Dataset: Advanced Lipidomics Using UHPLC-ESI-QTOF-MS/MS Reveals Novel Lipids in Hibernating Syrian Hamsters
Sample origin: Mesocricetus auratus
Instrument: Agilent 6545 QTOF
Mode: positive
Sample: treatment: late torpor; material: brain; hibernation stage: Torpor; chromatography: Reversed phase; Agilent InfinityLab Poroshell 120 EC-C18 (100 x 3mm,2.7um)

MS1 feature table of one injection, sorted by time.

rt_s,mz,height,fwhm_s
337,509.430,8.6e2,7
337,144.102,5.1e2,46
338,210.113,6.0e2,36
340,447.347,3.5e3,42
340,169.133,7.3e2,19
340,228.984,6.5e2,69
340,109.102,4.7e2,11
341,603.508,6.3e2,28
341,484.384,6.2e2,64
341,172.096,6.1e2,25
342,440.409,5.5e2,31
343,190.126,6.0e2,47
344,534.498,1.3e3,6
344,144.927,6.0e2,102
344,714.587,5.0e2,31
344,386.382,4.9e2,17
345,185.013,5.9e2,24
345,236.970,4.8e2,34
346,485.432,1.8e3,8
346,1100.061,1.1e3,7
346,427.381,1.1e3,10
346,507.403,4.4e2,51
347,1111.052,7.4e2,6
347,1144.027,6.5e2,5
347,484.414,6.4e2,30
347,726.587,6.2e2,4
347,1155.016,5.4e2,7
347,199.029,4.8e2,13
348,1122.043,9.9e2,7
348,1133.036,6.8e2,7
348,226.988,5.2e2,33
349,270.971,5.4e2,175
350,612.555,1.3e3,26
350,232.930,6.8e2,58
350,246.928,5.6e2,223
350,454.373,5.4e2,10
350,314.933,5.2e2,98
350,115.088,4.7e2,15
351,400.346,5.7e2,19
351,127.074,4.5e2,17
352,623.504,2.3e3,6
352,657.235,1.9e3,8
352,1079.056,1.9e3,7
352,1101.039,1.8e3,7
352,164.923,1.2e3,128
352,905.514,1.1e3,6
352,883.534,9.7e2,6
352,1124.023,7.3e2,7
352,264.964,5.3e2,40
352,120.983,4.8e2,17
352,352.975,4.7e2,31
352,927.496,4.7e2,5
352,900.559,4.5e2,5
353,1123.524,1.4e3,6
353,1090.049,1.4e3,6
353,1112.031,1.3e3,8
353,1134.012,8.6e2,6
354,613.558,5.8e2,23
355,519.415,4.8e2,18
356,675.543,1.8e3,7
356,340.357,9.2e2,9
356,272.945,4.6e2,25
357,123.091,4.6e2,17
358,790.587,4.5e2,37
360,131.006,5.0e2,112
361,103.955,7.0e2,74
361,211.143,5.6e2,70
361,347.315,5.0e2,12
361,126.126,4.9e2,15
361,563.570,4.8e2,18
362,558.453,5.6e2,13
362,284.179,4.8e2,59
363,876.558,1.7e3,7
363,1091.443,1.0e3,5
363,985.499,8.7e2,6
363,623.503,8.3e2,7
363,945.484,7.0e2,5
363,159.036,5.9e2,99
363,166.086,5.2e2,137
363,311.184,4.9e2,11
364,400.348,7.1e2,18
364,812.541,5.5e2,7
364,641.544,5.0e2,60
364,461.361,4.7e2,42
365,562.567,1.0e3,25
365,549.488,5.4e2,18
365,342.264,5.2e2,24
366,132.138,5.4e2,35
366,436.267,4.7e2,13
366,165.138,4.5e2,10
367,739.524,6.2e2,4
367,180.126,5.0e2,35
367,554.393,4.6e2,22
368,566.429,7.0e2,36
368,178.133,6.3e2,6
368,1251.837,5.0e2,5
368,1210.809,4.4e2,5
369,516.426,2.0e3,32
369,701.558,8.5e2,8
369,838.558,5.1e2,9
